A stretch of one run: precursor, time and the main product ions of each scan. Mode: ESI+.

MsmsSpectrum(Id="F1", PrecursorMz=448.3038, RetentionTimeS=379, peaks={76.051: 83, 87.876: 72, 95.900: 77, 115.097: 88, 147.044: 625, 148.047: 210, 159.204: 84, 218.117: 1210, 219.120: 1157, 230.190: 344, 230.811: 94, 231.194: 396, 276.876: 91, 448.303: 10000})

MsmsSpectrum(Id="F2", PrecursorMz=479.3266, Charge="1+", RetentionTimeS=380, peaks={177.054: 1671, 232.205: 1483, 232.227: 108, 248.128: 2406, 367.201: 151, 407.237: 99, 421.246: 137, 436.273: 253, 479.326: 10000})

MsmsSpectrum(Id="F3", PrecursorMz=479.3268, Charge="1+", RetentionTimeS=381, peaks={171.030: 90, 177.054: 1587, 232.206: 1163, 248.127: 2125, 311.022: 108, 337.748: 224, 337.783: 196, 367.200: 328, 421.246: 194, 436.271: 348, 479.326: 10000})

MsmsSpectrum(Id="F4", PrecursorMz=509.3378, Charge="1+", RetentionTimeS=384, peaks={135.116: 760, 147.044: 1070, 218.117: 1499, 221.116: 729, 338.199: 496, 351.206: 10000, 365.224: 713, 369.185: 683, 379.237: 1025, 380.245: 2871, 393.251: 1562, 422.292: 1937, 437.237: 452, 449.276: 805, 463.293: 421, 509.337: 3660})

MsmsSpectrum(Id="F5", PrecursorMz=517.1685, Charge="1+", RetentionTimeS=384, peaks={147.045: 245, 153.893: 285, 218.117: 380, 258.049: 762, 259.057: 2487, 281.099: 1791, 517.167: 10000})

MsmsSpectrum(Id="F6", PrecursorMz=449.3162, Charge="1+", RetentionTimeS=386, peaks={78.057: 318, 104.032: 281, 118.074: 288, 119.085: 580, 147.044: 5630, 152.060: 306, 218.117: 2905, 232.205: 839, 259.180: 1047, 280.809: 315, 315.863: 308, 337.189: 355, 369.404: 385, 372.014: 341, 449.316: 10000})

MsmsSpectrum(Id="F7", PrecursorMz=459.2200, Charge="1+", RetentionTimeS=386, peaks={245.099: 1207, 331.099: 736, 341.156: 10000, 459.220: 1780})

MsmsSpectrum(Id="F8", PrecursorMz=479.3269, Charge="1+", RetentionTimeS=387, peaks={50.994: 304, 72.004: 298, 155.144: 322, 177.055: 2462, 215.229: 321, 232.207: 590, 248.128: 2678, 304.783: 424, 337.748: 702, 337.784: 845, 337.821: 381, 479.326: 10000})

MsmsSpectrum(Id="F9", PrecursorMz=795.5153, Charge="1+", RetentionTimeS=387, peaks={127.040: 564, 147.043: 2742, 218.118: 907, 235.144: 688, 243.212: 596, 252.291: 612, 286.283: 657, 311.273: 1370, 313.289: 986, 337.758: 1165, 337.792: 803, 502.071: 618, 585.359: 592, 589.411: 649, 614.622: 626, 745.683: 863, 745.803: 651, 795.514: 10000})

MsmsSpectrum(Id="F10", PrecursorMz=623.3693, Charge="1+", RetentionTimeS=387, peaks={75.054: 460, 180.974: 482, 264.773: 526, 299.108: 658, 337.748: 1083, 337.784: 966, 433.284: 10000, 493.264: 533, 611.491: 582, 623.368: 1676})

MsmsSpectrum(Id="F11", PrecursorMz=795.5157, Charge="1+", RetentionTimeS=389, peaks={93.077: 547, 147.044: 3765, 150.866: 553, 194.021: 561, 218.117: 1550, 235.143: 701, 311.273: 1965, 407.145: 715, 414.794: 589, 457.761: 626, 795.514: 10000})

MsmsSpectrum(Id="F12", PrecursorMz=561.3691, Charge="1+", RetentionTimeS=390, peaks={53.030: 443, 177.798: 545, 218.117: 2607, 337.773: 1705, 337.808: 662, 403.237: 814, 419.269: 726, 445.283: 1699, 474.326: 762, 501.310: 3789, 515.325: 984, 529.342: 10000, 544.365: 2676, 547.829: 562, 561.367: 8418})

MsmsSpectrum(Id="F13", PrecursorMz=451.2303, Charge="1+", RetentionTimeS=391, peaks={127.039: 294, 147.044: 347, 218.118: 306, 297.094: 464, 299.110: 289, 337.153: 325, 407.230: 4170, 451.230: 10000})

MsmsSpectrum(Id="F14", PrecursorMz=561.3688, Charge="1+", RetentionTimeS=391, peaks={53.974: 515, 70.943: 499, 79.895: 562, 82.874: 725, 82.879: 640, 112.967: 805, 147.043: 1233, 218.117: 2081, 337.732: 837, 337.766: 1588, 403.238: 2152, 431.267: 1014, 440.387: 699, 445.286: 1704, 474.321: 1578, 501.310: 1797, 529.342: 8608, 544.364: 2090, 561.368: 10000})

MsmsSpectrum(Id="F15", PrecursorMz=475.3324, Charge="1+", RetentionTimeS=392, peaks={147.044: 1588, 165.091: 420, 218.117: 2871, 258.221: 1953, 258.246: 143, 337.766: 196, 337.802: 163, 363.206: 232, 475.331: 10000})

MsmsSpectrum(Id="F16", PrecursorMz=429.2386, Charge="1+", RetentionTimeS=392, peaks={147.044: 10000, 221.201: 657, 222.185: 2510, 239.211: 7944, 265.190: 1256, 283.201: 2261, 385.248: 514})

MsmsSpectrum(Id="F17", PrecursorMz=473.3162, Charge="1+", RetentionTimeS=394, peaks={147.044: 1223, 165.091: 122, 218.117: 2156, 256.205: 1166, 355.173: 175, 411.238: 87, 440.342: 92, 473.315: 10000})

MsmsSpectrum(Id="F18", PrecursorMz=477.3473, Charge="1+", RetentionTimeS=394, peaks={147.044: 1017, 218.117: 1168, 311.175: 3789, 365.221: 1306, 407.268: 293, 477.346: 10000})

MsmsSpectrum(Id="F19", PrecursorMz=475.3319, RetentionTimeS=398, peaks={147.044: 1156, 165.091: 227, 177.077: 94, 218.117: 2218, 221.221: 106, 258.221: 933, 389.148: 100, 475.331: 10000})

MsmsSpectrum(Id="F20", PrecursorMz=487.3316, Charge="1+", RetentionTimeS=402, peaks={147.044: 1034, 218.117: 2013, 239.101: 88, 270.221: 1469, 337.734: 105, 337.771: 157, 337.808: 150, 487.331: 10000})

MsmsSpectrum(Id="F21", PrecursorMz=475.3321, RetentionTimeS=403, peaks={147.044: 832, 218.117: 1726, 258.221: 1109, 432.276: 142, 475.331: 10000})

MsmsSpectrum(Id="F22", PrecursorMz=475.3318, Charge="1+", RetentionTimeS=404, peaks={147.044: 1719, 218.117: 3259, 258.221: 1881, 475.331: 10000})

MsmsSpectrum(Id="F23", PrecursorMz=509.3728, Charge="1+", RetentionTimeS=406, peaks={177.054: 539, 248.128: 1169, 249.131: 320, 397.248: 7964, 439.295: 701, 477.347: 333, 509.371: 10000})

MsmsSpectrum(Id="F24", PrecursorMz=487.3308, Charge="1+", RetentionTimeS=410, peaks={147.044: 1149, 159.064: 215, 177.075: 201, 218.117: 1930, 270.222: 1185, 285.871: 189, 372.954: 192, 405.338: 205, 487.331: 10000})

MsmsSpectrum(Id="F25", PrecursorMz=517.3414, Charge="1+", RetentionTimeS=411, peaks={59.947: 164, 98.955: 166, 177.054: 1068, 248.128: 2137, 270.222: 1151, 318.169: 200, 517.341: 10000})

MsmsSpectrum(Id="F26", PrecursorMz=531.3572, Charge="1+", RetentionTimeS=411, peaks={177.055: 1456, 248.128: 2898, 284.236: 1881, 419.232: 253, 531.357: 10000})

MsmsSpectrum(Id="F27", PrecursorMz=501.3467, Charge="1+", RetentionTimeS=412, peaks={121.937: 72, 147.044: 936, 192.020: 68, 218.097: 127, 218.117: 1653, 284.237: 1229, 389.220: 486, 501.347: 10000})

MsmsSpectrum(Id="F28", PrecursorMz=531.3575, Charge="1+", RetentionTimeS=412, peaks={61.041: 211, 65.929: 210, 86.986: 251, 136.926: 276, 177.054: 1473, 236.241: 302, 248.127: 2605, 284.236: 1838, 316.214: 269, 399.176: 275, 531.357: 10000})

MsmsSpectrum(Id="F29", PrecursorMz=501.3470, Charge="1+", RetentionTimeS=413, peaks={147.044: 981, 218.117: 2268, 284.236: 1318, 389.220: 370, 501.347: 10000})

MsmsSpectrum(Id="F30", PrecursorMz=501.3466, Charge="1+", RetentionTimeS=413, peaks={108.001: 86, 145.897: 81, 147.044: 839, 163.148: 246, 177.054: 330, 218.117: 1761, 247.091: 96, 265.155: 102, 283.058: 87, 284.236: 1165, 389.222: 504, 427.296: 493, 501.346: 10000})

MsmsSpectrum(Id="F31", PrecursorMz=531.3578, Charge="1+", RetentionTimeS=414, peaks={177.054: 1092, 215.166: 134, 248.127: 2515, 248.152: 177, 284.237: 1296, 337.741: 142, 337.778: 220, 419.232: 131, 531.357: 10000})

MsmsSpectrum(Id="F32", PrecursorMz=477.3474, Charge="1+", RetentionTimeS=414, peaks={55.084: 267, 124.030: 277, 147.044: 1460, 192.895: 390, 218.117: 1229, 325.114: 320, 337.732: 473, 337.771: 652, 337.806: 503, 349.194: 393, 405.252: 498, 477.346: 10000})

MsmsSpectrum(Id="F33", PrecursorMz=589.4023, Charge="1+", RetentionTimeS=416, peaks={86.063: 540, 99.905: 589, 147.044: 1672, 177.054: 1223, 218.117: 3438, 391.238: 3730, 405.252: 1738, 419.269: 1203, 433.283: 6230, 459.299: 1042, 460.311: 777, 473.314: 2642, 487.333: 1166, 488.921: 655, 529.341: 869, 557.371: 2367, 589.400: 10000})

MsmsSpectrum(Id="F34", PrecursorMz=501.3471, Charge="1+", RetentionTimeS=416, peaks={147.044: 1420, 218.117: 3396, 284.237: 1520, 389.221: 418, 501.347: 10000})

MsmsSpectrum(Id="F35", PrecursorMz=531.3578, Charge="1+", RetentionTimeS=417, peaks={177.054: 1469, 248.127: 3484, 284.236: 1597, 419.231: 411, 531.357: 10000})

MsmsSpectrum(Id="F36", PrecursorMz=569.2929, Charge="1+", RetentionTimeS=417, peaks={297.093: 1384, 299.109: 452, 355.172: 981, 423.161: 405, 451.229: 10000, 569.293: 2170})

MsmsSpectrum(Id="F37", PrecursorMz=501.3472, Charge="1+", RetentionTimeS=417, peaks={147.044: 931, 159.137: 87, 172.112: 139, 193.850: 83, 218.117: 2013, 230.851: 81, 248.120: 95, 284.237: 968, 389.221: 1567, 431.270: 102, 501.347: 10000})

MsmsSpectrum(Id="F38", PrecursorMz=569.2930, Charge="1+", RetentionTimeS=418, peaks={297.094: 1445, 299.111: 784, 355.171: 580, 451.229: 10000, 569.291: 1194})

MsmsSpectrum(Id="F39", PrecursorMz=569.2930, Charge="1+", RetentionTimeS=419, peaks={297.094: 1807, 299.109: 777, 355.173: 612, 451.229: 10000, 569.290: 1279})

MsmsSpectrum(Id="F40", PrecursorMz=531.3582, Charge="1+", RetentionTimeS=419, peaks={177.055: 1248, 177.068: 242, 227.020: 170, 248.128: 2062, 262.036: 174, 284.237: 948, 337.771: 394, 337.808: 286, 419.229: 911, 503.419: 193, 531.356: 10000})

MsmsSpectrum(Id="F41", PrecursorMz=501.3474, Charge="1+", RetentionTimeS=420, peaks={147.044: 840, 218.117: 1490, 284.237: 1030, 501.347: 10000})

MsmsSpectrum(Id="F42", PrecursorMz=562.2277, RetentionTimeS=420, peaks={141.054: 544, 204.065: 1709, 260.128: 10000, 562.225: 1980})

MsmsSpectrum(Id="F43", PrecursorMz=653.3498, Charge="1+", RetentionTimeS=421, peaks={297.092: 1917, 299.109: 1570, 347.079: 440, 439.229: 626, 517.277: 961, 535.287: 10000, 653.347: 2035})

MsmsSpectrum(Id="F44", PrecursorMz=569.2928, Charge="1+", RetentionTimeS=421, peaks={297.094: 1874, 299.109: 908, 355.173: 726, 451.229: 10000, 569.294: 1159})

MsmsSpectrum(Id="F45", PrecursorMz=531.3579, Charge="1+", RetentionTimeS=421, peaks={177.054: 1018, 248.127: 1494, 284.236: 937, 419.228: 123, 531.357: 10000})

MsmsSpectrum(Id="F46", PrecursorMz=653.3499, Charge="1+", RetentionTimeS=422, peaks={144.975: 464, 193.038: 402, 247.122: 403, 261.181: 676, 297.095: 1979, 299.110: 912, 331.742: 459, 439.228: 525, 517.278: 638, 535.287: 10000, 653.344: 2142})

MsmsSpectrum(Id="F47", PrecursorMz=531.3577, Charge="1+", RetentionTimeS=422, peaks={58.078: 66, 62.886: 65, 101.088: 73, 104.905: 73, 145.049: 83, 147.044: 156, 177.054: 681, 218.117: 98, 246.306: 70, 248.128: 1398, 284.236: 1016, 332.039: 82, 419.271: 173, 531.356: 10000})

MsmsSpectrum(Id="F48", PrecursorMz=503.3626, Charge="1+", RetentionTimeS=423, peaks={108.118: 106, 147.044: 1220, 218.117: 1830, 219.872: 128, 286.252: 635, 378.042: 122, 391.236: 581, 433.283: 136, 439.136: 111, 503.362: 10000})

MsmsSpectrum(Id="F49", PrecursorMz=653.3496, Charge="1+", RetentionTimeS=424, peaks={297.066: 409, 297.094: 2207, 299.110: 1997, 439.229: 695, 517.274: 638, 535.287: 10000, 653.341: 1759})

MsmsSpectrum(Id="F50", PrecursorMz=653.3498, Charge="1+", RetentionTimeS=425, peaks={297.094: 2098, 299.109: 1571, 439.230: 523, 517.277: 775, 535.286: 10000, 535.363: 717, 653.342: 1934})

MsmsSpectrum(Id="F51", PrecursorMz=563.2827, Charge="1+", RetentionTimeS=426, peaks={53.904: 355, 55.055: 452, 66.920: 367, 147.044: 678, 201.038: 668, 205.068: 569, 218.117: 1216, 260.128: 1165, 261.131: 1335, 343.103: 942, 405.223: 1412, 423.234: 5132, 545.270: 3323, 563.281: 10000})

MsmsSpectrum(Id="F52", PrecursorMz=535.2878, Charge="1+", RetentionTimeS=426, peaks={147.978: 513, 161.868: 546, 218.118: 503, 241.792: 537, 261.182: 1511, 297.094: 579, 299.110: 964, 337.780: 1288, 337.816: 747, 337.950: 546, 535.281: 10000})

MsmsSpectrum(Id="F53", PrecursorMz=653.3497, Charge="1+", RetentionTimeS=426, peaks={99.091: 453, 135.116: 469, 147.023: 418, 271.174: 599, 297.094: 2227, 299.109: 1678, 313.070: 1232, 439.229: 827, 515.156: 466, 517.278: 790, 526.378: 524, 535.287: 10000, 653.353: 1831})

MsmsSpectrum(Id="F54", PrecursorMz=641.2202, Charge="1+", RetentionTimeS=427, peaks={185.042: 633, 259.058: 1689, 405.151: 580, 421.053: 495, 421.110: 10000, 641.222: 1903})

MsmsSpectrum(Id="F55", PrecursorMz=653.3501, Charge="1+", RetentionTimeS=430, peaks={96.878: 427, 299.110: 1191, 337.899: 535, 347.077: 639, 517.276: 803, 535.286: 10000, 577.535: 480, 581.297: 569, 635.076: 530})

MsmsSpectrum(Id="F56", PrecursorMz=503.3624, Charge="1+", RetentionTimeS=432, peaks={89.060: 143, 147.044: 980, 165.091: 142, 218.117: 1191, 230.189: 172, 286.252: 359, 391.237: 2820, 403.236: 199, 405.254: 437, 405.477: 142, 417.254: 187, 418.264: 197, 419.267: 216, 431.268: 3020, 434.292: 469, 445.284: 962, 459.297: 150, 460.307: 3135, 489.927: 146, 503.362: 10000})

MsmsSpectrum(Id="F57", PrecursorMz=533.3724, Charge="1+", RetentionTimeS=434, peaks={177.054: 1365, 248.127: 957, 269.227: 127, 286.251: 214, 421.246: 2817, 433.246: 265, 435.261: 354, 447.263: 290, 449.278: 154, 461.278: 2900, 464.303: 368, 475.294: 1010, 490.318: 2483, 533.373: 10000})

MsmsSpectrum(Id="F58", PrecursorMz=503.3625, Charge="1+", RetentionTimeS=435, peaks={89.060: 969, 133.085: 588, 147.044: 1122, 218.117: 1639, 391.238: 2460, 394.319: 405, 426.187: 423, 431.268: 1924, 445.283: 765, 460.307: 2148, 501.000: 485, 503.363: 10000})

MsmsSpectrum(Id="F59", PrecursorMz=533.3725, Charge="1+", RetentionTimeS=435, peaks={177.054: 1176, 248.128: 754, 395.165: 335, 404.244: 405, 417.250: 369, 421.246: 2275, 461.278: 2235, 464.299: 412, 475.294: 733, 490.319: 1350, 533.372: 10000})

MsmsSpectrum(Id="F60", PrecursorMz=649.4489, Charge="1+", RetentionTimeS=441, peaks={73.065: 433, 177.088: 10000, 193.119: 3318, 207.099: 5640, 213.855: 417, 223.130: 9707, 253.140: 5439, 299.181: 659, 369.225: 583, 649.448: 1270})

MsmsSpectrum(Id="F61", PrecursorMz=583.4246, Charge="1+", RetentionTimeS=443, peaks={69.071: 66, 117.053: 60, 135.117: 103, 147.044: 660, 152.174: 57, 218.117: 1085, 221.118: 68, 296.235: 70, 337.755: 80, 337.789: 84, 366.315: 1164, 407.197: 98, 417.253: 140, 445.283: 89, 465.248: 72, 471.299: 440, 511.332: 161, 583.424: 10000})

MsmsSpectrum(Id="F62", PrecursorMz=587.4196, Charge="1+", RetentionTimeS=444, peaks={148.973: 394, 149.876: 364, 157.825: 355, 157.843: 356, 177.055: 1655, 238.222: 384, 248.127: 671, 307.128: 584, 338.993: 386, 350.134: 1403, 367.172: 974, 475.294: 6226, 501.312: 433, 570.241: 625, 587.421: 10000})

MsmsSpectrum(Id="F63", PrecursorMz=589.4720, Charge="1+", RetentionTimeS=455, peaks={147.044: 1460, 177.055: 825, 218.117: 3774, 369.188: 246, 372.361: 1506, 589.472: 10000})

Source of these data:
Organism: Citrus limonia
Mass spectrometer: Orbitrap Fusion
Study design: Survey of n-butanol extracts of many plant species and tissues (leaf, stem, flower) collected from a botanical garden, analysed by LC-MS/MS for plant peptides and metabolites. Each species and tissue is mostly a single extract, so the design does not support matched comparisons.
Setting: botanical garden, adult live plants
Material: stem
Project: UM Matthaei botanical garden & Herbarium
